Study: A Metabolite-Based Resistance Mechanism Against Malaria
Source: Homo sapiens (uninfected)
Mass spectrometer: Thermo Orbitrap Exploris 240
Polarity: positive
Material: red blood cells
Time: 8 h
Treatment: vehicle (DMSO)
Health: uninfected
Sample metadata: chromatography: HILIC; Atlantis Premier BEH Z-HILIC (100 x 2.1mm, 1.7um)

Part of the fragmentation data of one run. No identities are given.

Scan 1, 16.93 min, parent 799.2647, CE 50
767.4308: 100%
655.3575: 93%
654.3660: 87%
636.8262: 73%

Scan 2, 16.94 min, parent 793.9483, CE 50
400.8984: 79%
348.8172: 69%
110.0708: 100%
84.0806: 86%

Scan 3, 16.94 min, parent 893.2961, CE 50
889.4054: 46%
888.4536: 53%
840.4313: 45%
836.4417: 48%
767.4307: 86%
654.3590: 100%
524.2499: 61%
467.1935: 49%
451.2345: 44%

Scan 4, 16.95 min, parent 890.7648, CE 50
866.4952: 35%
820.4822: 29%
813.4295: 25%
772.9282: 22%
772.4233: 37%
768.4443: 48%
767.4423: 97%
749.4454: 32%
655.3616: 34%
654.3596: 100%
637.3376: 27%
553.3120: 42%
538.2283: 21%
524.2499: 25%
467.1894: 26%
466.2752: 22%
445.2086: 22%
400.1642: 23%

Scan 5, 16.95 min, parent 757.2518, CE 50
755.1040: 39%
749.4479: 41%
746.3772: 32%
727.3815: 30%
655.3663: 40%
654.3575: 100%
637.3304: 32%
627.3253: 28%
593.3309: 26%
553.3140: 35%
467.1901: 43%

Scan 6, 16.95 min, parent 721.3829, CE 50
569.8998: 88%
411.3724: 100%

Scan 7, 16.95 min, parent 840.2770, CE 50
767.4473: 100%
636.8228: 94%

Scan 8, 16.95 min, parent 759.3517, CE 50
757.5647: 71%
754.9029: 100%
709.4540: 71%
486.6225: 60%

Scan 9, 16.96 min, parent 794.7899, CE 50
783.7589: 93%
769.3641: 92%
589.6563: 100%

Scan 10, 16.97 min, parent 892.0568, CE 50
866.5019: 53%
807.4233: 36%
806.0465: 37%
767.4415: 95%
654.3651: 100%
555.3303: 29%
553.3082: 41%
449.2598: 33%

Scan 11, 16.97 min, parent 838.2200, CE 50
461.8064: 100%

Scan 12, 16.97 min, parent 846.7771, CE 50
767.4480: 52%
654.3539: 100%

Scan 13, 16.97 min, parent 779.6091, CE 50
479.2837: 100%

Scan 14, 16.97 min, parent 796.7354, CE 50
791.9326: 25%
772.4222: 34%
768.4378: 39%
767.4393: 85%
750.4415: 31%
749.4412: 28%
693.3818: 25%
656.3661: 38%
655.3708: 27%
654.3557: 100%
637.3329: 43%
553.3096: 36%
538.2219: 34%
524.2497: 35%
497.2104: 25%
467.1888: 29%
412.2159: 25%
400.1617: 27%

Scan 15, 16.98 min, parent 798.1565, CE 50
767.4431: 100%
654.3578: 90%

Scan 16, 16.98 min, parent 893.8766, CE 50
881.4734: 56%
767.4475: 100%
654.3594: 94%
553.3154: 45%

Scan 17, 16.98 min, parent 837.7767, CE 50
720.8328: 29%
700.3777: 28%
372.1942: 27%
336.2214: 29%
230.0269: 29%
153.0746: 28%
110.0713: 100%

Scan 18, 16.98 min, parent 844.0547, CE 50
773.9288: 60%
767.4477: 85%
698.3778: 50%
654.3604: 100%
553.3082: 38%
467.1907: 55%

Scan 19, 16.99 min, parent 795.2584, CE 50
429.7040: 39%
185.1463: 32%
110.0715: 100%
84.0810: 72%

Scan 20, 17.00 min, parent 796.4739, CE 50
793.0029: 53%
772.4269: 80%
767.4396: 100%
693.3962: 48%
654.3593: 74%
594.3141: 44%
553.3102: 49%
538.2340: 85%
467.1843: 59%

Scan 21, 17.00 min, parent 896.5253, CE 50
772.4229: 64%
768.4233: 71%
767.4437: 100%

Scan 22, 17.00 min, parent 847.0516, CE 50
767.4438: 82%
654.3513: 100%
638.3294: 76%

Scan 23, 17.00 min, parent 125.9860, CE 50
117.6106: 90%
105.2754: 98%
103.0536: 87%
98.6715: 91%
72.8908: 95%
52.4658: 100%

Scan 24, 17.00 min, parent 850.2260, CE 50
767.4581: 100%
766.4137: 95%
654.3441: 86%
553.3085: 96%
458.8304: 86%

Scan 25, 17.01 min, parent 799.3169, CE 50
775.4470: 54%
772.4328: 62%
768.4598: 52%
767.4468: 100%
740.7315: 43%
655.3647: 51%
654.3644: 61%
400.1636: 40%

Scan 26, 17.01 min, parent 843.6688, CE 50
841.8782: 54%
772.4351: 66%
767.4482: 100%
749.4490: 76%
725.4113: 40%
671.3673: 41%
654.3611: 85%
553.3101: 50%
476.2621: 47%
451.2273: 41%
400.1612: 44%

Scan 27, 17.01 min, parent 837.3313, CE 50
376.6971: 19%
129.1023: 23%
120.0808: 22%
110.0709: 100%

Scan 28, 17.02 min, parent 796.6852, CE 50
768.4420: 57%
767.4477: 100%
759.9164: 26%
749.4402: 28%
696.3701: 34%
693.3871: 51%
656.3622: 33%
655.3598: 29%
654.3604: 95%
637.3401: 31%
621.3468: 34%
566.3062: 26%
554.2878: 35%
553.3115: 41%
538.2302: 45%
524.2443: 31%
467.1881: 63%
445.2096: 30%

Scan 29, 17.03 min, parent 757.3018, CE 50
749.4518: 42%
693.3824: 41%
670.3785: 37%
656.3693: 60%
654.3581: 100%
593.3318: 35%
538.2307: 45%
524.2448: 34%
467.1823: 46%
445.2092: 34%

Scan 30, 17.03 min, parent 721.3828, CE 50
654.3589: 100%
506.7823: 66%

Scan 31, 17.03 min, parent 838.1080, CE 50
489.3673: 41%
237.5664: 36%
228.4196: 51%
129.4206: 37%
110.0710: 100%
87.6277: 33%

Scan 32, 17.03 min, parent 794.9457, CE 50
686.9162: 67%
228.4223: 100%
114.1825: 51%

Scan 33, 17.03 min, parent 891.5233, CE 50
867.5045: 33%
866.5031: 59%
808.4487: 39%
807.4370: 42%
792.4180: 37%
769.4402: 40%
768.4476: 56%
767.4442: 85%
749.4446: 43%
697.7146: 30%
655.3608: 33%
654.3591: 100%
615.3489: 34%
612.3875: 33%
553.3117: 55%
525.2521: 31%
467.1875: 29%
445.2155: 38%

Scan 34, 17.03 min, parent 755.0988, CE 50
678.3883: 100%
430.2477: 91%
256.4521: 93%
206.3829: 100%
163.1257: 94%
137.6618: 82%
122.5444: 83%
121.4673: 83%

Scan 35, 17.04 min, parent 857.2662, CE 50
1063.5070: 100%
871.4412: 100%

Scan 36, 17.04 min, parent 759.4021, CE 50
753.5466: 100%
441.4882: 61%

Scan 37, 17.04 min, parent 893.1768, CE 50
820.4949: 48%
767.4437: 100%
654.3567: 74%
637.3430: 57%
620.3653: 37%
578.3107: 44%
495.2586: 44%
404.3053: 44%

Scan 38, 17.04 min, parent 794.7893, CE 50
662.1882: 100%
146.4991: 88%
142.7993: 67%
110.0711: 92%

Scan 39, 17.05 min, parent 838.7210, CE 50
136.0757: 20%
129.1025: 47%
120.0809: 58%
110.0714: 100%

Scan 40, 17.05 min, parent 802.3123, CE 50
4388.9136: 100%
3358.2024: 96%
1029.5167: 86%

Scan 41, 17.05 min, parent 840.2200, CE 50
1104.8807: 82%
1020.5442: 89%
858.2034: 100%

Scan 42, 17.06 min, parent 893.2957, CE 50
860.7858: 48%
839.4692: 54%
820.4741: 53%
777.8958: 47%
767.4417: 90%
749.4473: 43%
693.3853: 48%
656.3704: 50%
654.3573: 100%
637.3109: 55%
554.2823: 71%
553.3161: 58%
400.1650: 46%

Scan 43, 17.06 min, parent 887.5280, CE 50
763.5537: 21%
129.1027: 56%
120.0814: 31%
110.0713: 100%

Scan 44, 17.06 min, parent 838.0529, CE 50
493.9005: 30%
227.8617: 27%
129.1024: 45%
110.0716: 100%

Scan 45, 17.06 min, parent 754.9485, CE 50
539.3465: 97%
323.9774: 84%
262.1144: 91%
122.1158: 100%
105.0043: 92%

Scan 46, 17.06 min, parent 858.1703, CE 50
1694.8074: 99%
970.2397: 100%
923.4318: 97%

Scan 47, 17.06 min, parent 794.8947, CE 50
719.8682: 94%
200.0600: 96%
182.8319: 100%
167.0872: 80%
110.0715: 85%

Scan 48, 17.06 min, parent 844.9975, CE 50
821.9368: 85%
768.4422: 100%
715.1313: 79%

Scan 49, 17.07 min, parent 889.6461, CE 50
874.4504: 89%
864.9428: 100%
864.5062: 85%
742.6388: 92%
639.9890: 95%
568.2725: 75%

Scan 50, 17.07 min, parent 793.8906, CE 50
228.4331: 100%
191.4663: 80%
115.7146: 84%

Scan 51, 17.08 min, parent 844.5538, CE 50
767.4450: 96%
654.3593: 99%
609.3712: 100%
467.1846: 89%
446.6513: 85%

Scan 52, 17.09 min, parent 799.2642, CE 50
733.4265: 59%
708.4070: 62%
656.3549: 67%
654.3550: 100%
476.2602: 63%

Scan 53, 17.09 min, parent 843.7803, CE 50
840.6449: 52%
794.4515: 56%
773.7029: 50%
767.4473: 100%
654.3575: 95%
467.1842: 62%

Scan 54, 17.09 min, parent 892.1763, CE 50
889.7856: 47%
826.5789: 47%
804.4268: 39%
796.4036: 45%
773.4529: 42%
767.4455: 100%
656.3629: 45%
654.3568: 77%
553.3112: 54%
546.2555: 45%
525.4897: 39%
519.0417: 36%
508.2892: 45%
466.5693: 33%
445.2166: 41%
400.1624: 43%

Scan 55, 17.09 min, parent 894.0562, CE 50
767.4485: 100%
654.3640: 73%
637.3410: 52%
566.2957: 41%

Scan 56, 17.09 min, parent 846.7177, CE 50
728.4092: 98%
655.3630: 100%

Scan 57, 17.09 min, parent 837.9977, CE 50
814.8632: 85%
745.6906: 77%
687.3713: 81%
677.0969: 86%
665.9847: 86%
607.2574: 82%
568.2886: 100%
538.6151: 83%
521.0542: 89%
473.5168: 72%
465.7101: 69%
454.2767: 85%
413.5184: 75%

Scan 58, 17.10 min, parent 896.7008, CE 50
767.4486: 100%
745.3721: 94%
655.3706: 97%
654.3648: 99%
400.1643: 95%

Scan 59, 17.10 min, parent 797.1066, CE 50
795.4250: 21%
772.4252: 42%
768.4396: 63%
767.4398: 94%
749.4425: 38%
708.3557: 27%
693.3854: 34%
655.3593: 45%
654.3564: 100%
637.3315: 36%
636.8500: 26%
554.2864: 21%
553.3101: 50%
538.2263: 25%
524.2422: 25%
484.2870: 21%
467.1896: 45%
466.2817: 26%

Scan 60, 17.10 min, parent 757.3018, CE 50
752.9099: 33%
708.3396: 44%
655.3724: 35%
654.3653: 100%
652.3515: 29%
630.6750: 28%
553.3130: 52%
538.2210: 26%
536.3041: 25%

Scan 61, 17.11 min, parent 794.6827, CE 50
618.8256: 97%
323.9926: 85%
160.9445: 87%
110.0713: 100%

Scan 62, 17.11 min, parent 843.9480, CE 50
772.9437: 80%
767.4432: 100%
759.9011: 61%
654.3576: 80%
553.3116: 47%
524.2446: 42%

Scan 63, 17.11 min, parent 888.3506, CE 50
496.7237: 100%

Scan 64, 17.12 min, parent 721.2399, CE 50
721.2438: 100%
500.1174: 74%
413.0848: 72%
403.2821: 81%

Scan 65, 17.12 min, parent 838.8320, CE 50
136.0757: 24%
129.1030: 51%
120.0810: 54%
110.0712: 100%

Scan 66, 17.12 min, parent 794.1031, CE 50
549.9437: 54%
430.0902: 61%
354.1584: 51%
346.2967: 56%
205.7570: 58%
163.7933: 68%
120.0796: 47%
110.0716: 100%

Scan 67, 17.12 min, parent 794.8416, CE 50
774.5247: 100%
729.6447: 80%
637.9644: 76%
508.8315: 63%
378.3471: 76%
378.1936: 83%
110.0705: 99%
103.9130: 70%
84.0812: 66%

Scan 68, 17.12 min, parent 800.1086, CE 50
768.4379: 100%

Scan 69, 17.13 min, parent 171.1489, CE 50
171.1508: 51%
125.0929: 28%
89.0711: 79%
72.0445: 100%
55.0543: 38%
46.0651: 75%

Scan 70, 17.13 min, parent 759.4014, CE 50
718.1953: 72%
676.3855: 79%
654.3620: 100%
570.3473: 76%

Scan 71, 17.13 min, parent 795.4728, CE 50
164.8342: 38%
110.0716: 100%
98.1292: 46%
84.0810: 81%

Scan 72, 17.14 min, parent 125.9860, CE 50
108.0442: 100%
84.9597: 63%
75.0838: 56%
73.9205: 55%

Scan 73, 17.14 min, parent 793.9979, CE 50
656.5616: 91%
650.5035: 88%
110.0713: 100%

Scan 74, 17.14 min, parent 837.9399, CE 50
312.6246: 36%
177.5647: 32%
117.9802: 29%
115.2917: 29%
110.0716: 100%
91.6353: 29%
